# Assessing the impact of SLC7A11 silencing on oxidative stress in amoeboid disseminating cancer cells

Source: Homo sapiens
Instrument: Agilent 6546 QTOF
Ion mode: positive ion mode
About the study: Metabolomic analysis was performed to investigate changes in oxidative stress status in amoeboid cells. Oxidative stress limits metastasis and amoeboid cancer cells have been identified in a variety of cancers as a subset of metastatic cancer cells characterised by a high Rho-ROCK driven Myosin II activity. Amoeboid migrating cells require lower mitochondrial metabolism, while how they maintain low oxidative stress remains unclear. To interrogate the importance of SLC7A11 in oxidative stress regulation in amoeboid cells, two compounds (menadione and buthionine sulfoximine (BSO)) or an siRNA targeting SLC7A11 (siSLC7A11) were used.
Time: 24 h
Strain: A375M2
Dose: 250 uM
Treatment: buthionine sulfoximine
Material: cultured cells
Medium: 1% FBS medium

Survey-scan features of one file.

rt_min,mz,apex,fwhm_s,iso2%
9.24,614.116,6.1e3,4,-
9.26,287.097,1.9e4,6,-
9.26,265.114,1.2e4,5,-
9.26,457.043,1.1e4,5,-
9.26,215.138,1.1e4,5,-
9.26,155.117,8.8e3,4,-
9.26,171.112,8.3e3,5,-
9.26,169.132,7.5e3,5,-
9.26,143.081,7.4e3,5,-
9.26,479.024,7.0e3,5,-
9.26,344.226,6.0e3,5,-
9.26,281.080,5.7e3,4,-
9.26,144.101,5.2e3,4,-
9.26,443.055,5.1e3,4,-
9.26,198.961,5.1e3,21,-
9.27,223.141,1.2e4,5,-
9.27,198.141,1.2e4,5,-
9.27,1165.741,9.2e3,9,37
9.27,473.169,7.9e3,11,-
9.27,456.792,6.2e3,5,-
9.27,245.149,6.0e3,5,-
9.27,462.842,5.1e3,40,-
9.27,598.377,4.9e3,8,-
9.27,143.093,4.7e3,8,-
9.29,590.364,1.7e4,5,-
9.29,140.950,9.4e3,21,-
9.31,374.915,8.4e3,71,-
9.32,360.237,8.1e3,5,-
9.32,434.780,4.7e3,8,-
9.32,136.061,4.5e3,22,-
9.32,414.848,4.2e3,9,-
9.34,363.161,2.1e4,5,-
9.34,583.877,1.6e4,17,-
9.34,302.891,1.1e4,22,-
9.34,228.923,5.4e3,20,-
9.34,389.587,4.6e3,9,-
9.34,643.413,4.2e3,7,-
9.36,227.175,1.4e4,6,-
9.36,258.881,8.9e3,23,-
9.36,100.112,7.4e3,6,-
9.36,136.931,7.0e3,21,-
9.36,315.202,6.2e3,4,-
9.36,200.937,4.2e3,20,-
9.37,419.773,2.1e4,6,-
9.37,838.538,1.0e4,6,-
9.37,128.070,7.7e3,5,-
9.37,374.577,4.2e3,9,-
9.39,246.934,2.4e4,21,-
9.39,218.939,2.2e4,21,-
9.39,180.929,1.8e4,21,-
9.39,304.886,9.2e3,22,-
9.39,109.943,8.1e3,20,-
9.39,450.809,8.1e3,22,-
9.39,453.229,7.0e3,8,-
9.39,230.889,5.8e3,21,-
9.39,102.942,5.5e3,22,-
9.39,282.904,4.1e3,15,-
9.41,236.908,6.1e3,24,-
9.41,190.107,6.0e3,7,-
9.41,561.360,5.8e3,18,-
9.41,478.806,4.6e3,18,-
9.42,198.940,1.8e4,21,-
9.42,298.869,1.3e4,21,-
9.42,200.928,1.0e4,21,-
9.42,278.905,9.7e3,20,-
9.42,601.394,8.4e3,8,-
9.42,216.122,8.3e3,14,-
9.42,302.195,7.1e3,6,-
9.42,561.364,6.6e3,6,-
9.42,241.088,6.3e3,4,-
9.42,118.946,5.7e3,18,-
9.42,416.226,5.6e3,8,-
9.42,224.905,5.3e3,18,-
9.42,266.927,4.7e3,19,-
9.44,764.786,4.6e3,43,-
9.44,584.384,4.2e3,11,-
9.46,409.182,2.1e4,5,12
9.46,120.080,1.2e4,5,-
9.46,416.283,7.1e3,6,-
9.46,282.892,7.0e3,21,-
9.46,320.852,4.5e3,17,-
9.46,926.590,4.4e3,7,-
9.47,107.049,2.0e4,5,-
9.47,123.044,2.0e4,5,-
9.47,521.037,1.1e4,5,-
9.47,351.091,1.1e4,5,-
9.47,463.799,9.8e3,7,-
9.47,110.008,8.8e3,20,-
9.47,193.138,8.2e3,4,-
9.47,289.174,7.9e3,5,-
9.47,202.106,7.9e3,15,-
9.47,543.016,7.3e3,4,-
9.47,176.979,7.2e3,22,-
9.47,446.236,6.8e3,4,-
9.47,120.044,6.6e3,4,-
9.47,195.111,5.3e3,8,-
9.47,697.001,4.2e3,4,-
9.49,193.094,1.9e4,6,-
9.49,103.955,1.4e4,20,-
9.49,134.060,9.4e3,5,-
9.49,119.049,9.0e3,5,-
9.49,147.043,6.5e3,5,-
9.49,124.075,5.8e3,4,-
9.49,243.169,5.7e3,4,-
9.49,345.074,5.5e3,4,-
9.49,635.365,5.2e3,8,-
9.49,633.382,4.9e3,5,-
9.49,643.415,4.4e3,14,-
9.49,376.905,4.3e3,9,-
9.51,117.931,9.4e3,20,-
9.51,414.839,7.5e3,21,-
9.51,255.944,5.4e3,21,-
9.51,319.172,4.8e3,4,-
9.52,116.941,2.2e4,21,-
9.52,196.916,1.0e4,23,-
9.52,126.936,9.5e3,19,-
9.52,105.953,7.6e3,18,-
9.52,197.164,5.8e3,5,-
9.52,218.910,5.1e3,20,-
9.52,207.923,5.1e3,8,-
9.52,127.072,4.7e3,10,-
9.52,802.731,4.4e3,14,-
9.52,724.967,4.3e3,5,-
9.52,296.916,4.3e3,19,-
9.52,445.634,4.2e3,12,-
9.54,239.966,1.2e4,21,-
9.54,123.116,8.5e3,18,-
9.54,491.795,7.0e3,6,-
9.54,326.867,7.0e3,19,-
9.56,278.185,1.1e4,4,-
9.56,982.581,9.5e3,7,-
9.56,472.274,6.4e3,3,-
9.57,275.145,1.1e4,4,-
9.57,155.153,9.3e3,6,-
9.59,566.977,1.4e4,9,-
9.59,124.060,9.4e3,10,-
9.59,339.085,7.8e3,11,-
9.59,299.996,7.5e3,10,-
9.59,124.042,7.3e3,9,-
9.59,399.126,6.4e3,4,-
9.59,539.981,5.9e3,8,-
9.59,655.136,5.3e3,8,-
9.59,323.107,4.7e3,9,-
9.59,433.203,4.7e3,5,-
9.59,374.216,4.4e3,4,-
9.61,407.187,2.2e4,6,-
9.61,506.073,2.1e4,8,-
9.61,490.098,1.9e4,8,19
9.61,512.090,1.8e4,9,-
9.61,496.113,1.6e4,8,-
9.61,128.001,1.5e4,10,-
9.61,139.025,1.4e4,9,-
9.61,287.084,8.7e3,8,-
9.61,786.901,6.8e3,9,-
9.61,299.052,6.0e3,6,-
9.61,373.947,5.8e3,9,-
9.61,497.257,5.5e3,7,-
9.61,525.005,5.0e3,7,-
9.61,560.959,4.7e3,7,-
9.61,344.989,4.6e3,8,-
9.61,387.952,4.6e3,7,-
9.61,174.023,4.5e3,10,-
9.61,797.829,4.4e3,6,-
9.61,541.929,4.4e3,8,-
9.61,192.033,4.2e3,8,-
9.61,813.790,4.2e3,7,-
9.62,363.991,2.4e4,8,-
9.62,577.901,2.3e4,8,-
9.62,396.896,1.9e4,10,-
9.62,182.020,1.9e4,10,-
9.62,418.878,1.8e4,11,-
9.62,714.942,1.6e4,7,-
9.62,440.860,1.2e4,13,-
9.62,736.922,1.2e4,8,-
9.62,369.041,1.1e4,7,-
9.62,487.044,1.1e4,8,-
9.62,246.169,1.1e4,5,-
9.62,610.806,9.7e3,67,-
9.62,1013.225,8.8e3,5,-
9.62,699.121,8.5e3,5,-
9.62,101.011,7.2e3,10,-
9.62,704.013,6.3e3,8,-
9.62,769.829,5.8e3,7,-
9.62,698.965,5.4e3,7,-
9.62,593.865,5.3e3,10,-
9.62,956.844,5.1e3,7,-
9.62,652.070,5.0e3,7,-
9.62,719.980,5.0e3,9,-
9.62,557.899,4.8e3,10,-
9.62,485.055,4.5e3,8,-
9.62,934.852,4.4e3,7,-
9.62,747.848,4.4e3,8,-
9.64,555.919,2.4e4,8,-
9.64,202.924,2.3e4,43,-
9.64,538.979,2.1e4,9,-
9.64,329.062,2.0e4,8,-
9.64,682.037,1.9e4,8,-
9.64,531.007,1.6e4,7,-
9.64,599.882,1.4e4,9,-
9.64,533.938,1.4e4,8,-
9.64,420.856,1.2e4,10,-
9.64,534.081,9.8e3,5,-
9.64,572.994,9.4e3,9,-
9.64,632.788,9.2e3,13,-
9.64,524.993,9.0e3,8,-
9.64,571.885,9.0e3,9,-
9.64,341.041,8.3e3,6,-
9.64,722.936,7.5e3,7,-
9.64,775.845,7.2e3,7,-
9.64,594.839,6.8e3,9,-
9.64,654.770,6.7e3,6,-
9.64,361.968,6.5e3,8,-
9.64,720.949,6.5e3,7,-
9.64,830.732,6.4e3,10,-
9.64,700.955,5.8e3,9,-
9.64,616.820,5.8e3,15,-
9.64,791.807,5.5e3,8,-
9.64,934.864,5.4e3,8,-
9.64,769.825,5.2e3,10,-
9.64,198.962,5.0e3,13,-
9.64,752.889,4.7e3,8,-
9.64,142.015,4.7e3,9,-
9.64,912.888,4.6e3,5,-
9.64,791.815,4.5e3,9,-
9.64,497.253,4.3e3,11,-
9.64,755.844,4.2e3,7,-
9.64,956.854,4.1e3,7,-
9.66,265.102,2.0e4,8,-
9.66,401.938,1.6e4,10,-
9.66,668.048,1.3e4,8,-
9.66,677.130,8.3e3,8,-
9.66,621.864,7.9e3,9,-
9.66,738.033,7.7e3,8,-
9.66,661.153,7.4e3,8,-
9.66,753.860,6.8e3,9,-
9.66,491.097,6.6e3,8,-
9.66,253.540,6.6e3,6,-
9.66,474.119,6.6e3,6,-
9.66,551.001,6.1e3,8,-
9.66,758.906,5.9e3,8,-
9.66,764.920,5.7e3,8,-
9.66,339.964,5.5e3,7,-
9.66,720.963,5.1e3,8,-
9.66,381.941,4.8e3,8,-
9.66,725.999,4.5e3,9,-
9.66,967.775,4.4e3,5,-
9.66,585.896,4.4e3,8,-
9.66,605.896,4.4e3,11,-
9.66,808.750,4.4e3,9,-
9.66,742.934,4.3e3,8,-
9.67,544.994,2.1e4,8,-
9.67,100.027,1.8e4,10,-
9.67,407.955,1.6e4,10,-
9.67,112.006,7.7e3,10,-
9.67,112.978,7.6e3,9,-
9.67,732.016,7.4e3,9,-
9.67,497.115,6.4e3,7,-
9.67,160.180,6.1e3,25,-
9.67,150.075,6.0e3,8,-
9.67,281.986,5.3e3,10,-
9.67,753.869,5.1e3,10,-
9.69,114.091,1.2e4,12,-
9.69,372.121,6.5e3,6,-
9.69,602.145,5.2e3,12,-
9.71,351.091,2.2e4,5,-
9.71,488.132,1.4e4,4,-
9.71,643.412,8.4e3,7,-
9.71,594.843,6.4e3,12,-
9.71,212.039,6.1e3,5,-
9.71,163.071,5.9e3,4,-
9.71,392.142,5.6e3,4,-
9.71,557.161,4.4e3,4,-
9.72,107.048,2.4e4,5,-
9.72,415.252,1.7e4,5,-
9.72,134.059,1.5e4,5,-
9.72,370.156,1.4e4,4,-
9.72,123.044,1.4e4,6,-
9.72,521.037,1.3e4,5,-
9.72,229.063,1.0e4,9,-
9.72,120.044,6.3e3,4,-
9.72,543.016,5.4e3,4,-
9.72,374.917,5.4e3,13,-
9.72,697.002,4.9e3,5,-
9.72,345.084,4.7e3,4,-
9.74,165.054,2.0e4,5,-
9.74,248.163,7.0e3,5,-
9.74,259.114,6.0e3,4,-
9.74,438.269,5.9e3,6,-
9.74,345.074,5.3e3,4,-
9.74,147.043,4.7e3,4,-
9.76,199.070,2.1e4,12,-
9.76,153.065,1.1e4,12,-
9.76,195.112,1.0e4,7,-
9.76,128.070,9.7e3,12,-
9.76,562.066,8.3e3,13,-
9.76,208.132,7.3e3,5,-
9.76,298.138,5.1e3,4,-
9.76,268.915,4.7e3,33,-
9.76,671.343,4.6e3,15,-
9.76,100.075,4.4e3,13,-
9.76,350.181,4.3e3,13,-
9.76,114.026,4.2e3,29,-
9.77,275.068,1.7e4,11,-
9.77,392.121,9.7e3,14,-
9.77,249.083,9.5e3,12,-
9.77,155.081,9.2e3,10,-
9.77,583.392,8.5e3,7,-
9.77,298.569,6.5e3,10,-
9.77,304.094,6.2e3,8,-
9.77,113.030,5.2e3,30,-
9.77,772.093,5.2e3,12,-
9.77,396.883,5.2e3,7,-
9.77,657.392,4.7e3,6,-
9.77,242.032,4.5e3,29,-
9.79,340.258,1.9e4,5,-
9.79,669.488,1.7e4,5,-
9.79,516.299,1.6e4,6,-
9.79,633.465,1.3e4,4,-
9.79,317.235,6.4e3,6,-
9.79,201.068,6.2e3,6,-
9.79,483.151,5.9e3,8,-
9.79,537.229,4.8e3,5,-
9.79,378.213,4.8e3,4,-
9.79,386.105,4.6e3,9,-
9.79,209.091,4.5e3,9,-
9.81,446.236,2.1e4,5,-
9.81,246.169,6.6e3,4,-
9.81,143.081,5.4e3,6,-
9.81,584.047,4.7e3,11,-
9.81,372.142,4.6e3,7,-
9.81,725.460,4.3e3,17,-
9.82,287.096,2.0e4,5,-
9.82,250.179,1.2e4,5,-
9.82,249.156,9.6e3,27,-
9.82,457.043,9.0e3,5,-
9.82,319.068,8.3e3,5,-
9.82,169.132,8.3e3,5,-
9.82,141.065,6.1e3,8,-
9.82,215.138,4.7e3,7,-
9.82,596.133,4.7e3,11,-
9.82,764.783,4.5e3,34,-
9.82,1040.591,4.3e3,7,-
9.82,250.154,4.2e3,11,-
9.82,139.086,4.1e3,10,-
9.84,451.213,2.5e4,5,10
9.84,133.031,1.9e4,5,-
9.84,198.141,1.3e4,7,-
9.84,289.174,1.2e4,10,-
9.84,297.086,1.2e4,5,-
9.84,311.156,1.1e4,5,-
9.84,257.098,1.1e4,5,-
9.84,147.091,1.0e4,5,-
9.84,155.117,8.1e3,5,-
9.84,477.228,8.0e3,6,-
9.84,337.026,7.6e3,6,-
9.84,339.025,7.0e3,4,-
9.84,489.015,6.3e3,5,-
9.84,446.257,5.7e3,7,-
9.84,479.024,5.2e3,5,-
9.84,352.933,5.2e3,15,-
9.84,541.280,5.0e3,9,-
9.84,124.075,4.5e3,4,-
9.86,243.169,8.0e3,7,-
9.86,204.039,5.4e3,10,-
9.86,715.368,5.2e3,9,-
9.86,552.854,4.1e3,85,-
9.87,350.205,9.0e3,7,-
9.87,319.171,7.8e3,4,-
9.89,246.933,2.1e4,106,-
9.89,459.277,2.0e4,5,-
9.89,490.263,8.8e3,5,-
9.89,655.394,8.1e3,17,-
9.89,202.106,5.4e3,35,-
9.89,261.089,5.1e3,6,-
9.89,483.645,4.1e3,10,-
9.89,198.918,4.1e3,12,-
9.91,497.234,2.2e4,5,-
9.91,110.008,7.9e3,124,-
9.91,278.905,7.8e3,83,-
9.91,372.218,6.5e3,7,-
9.91,549.247,4.2e3,4,-
9.92,218.939,2.0e4,112,-
9.92,360.236,1.3e4,5,-
9.92,117.931,1.1e4,89,-
9.92,609.306,8.8e3,5,-
9.92,255.943,6.2e3,130,-
9.94,228.923,5.4e3,127,-
9.94,572.858,4.1e3,31,-
9.97,640.390,1.2e4,11,-
9.97,581.254,1.0e4,5,-
9.97,136.930,8.1e3,42,-
9.97,402.210,6.4e3,4,-
9.97,118.927,5.8e3,135,-
9.97,213.108,5.7e3,6,-
9.97,514.809,5.7e3,9,-
9.97,213.073,5.6e3,5,-
9.97,724.963,5.4e3,30,-
9.97,333.150,5.2e3,5,-
9.97,543.298,5.2e3,5,-
9.99,180.071,1.4e4,36,-
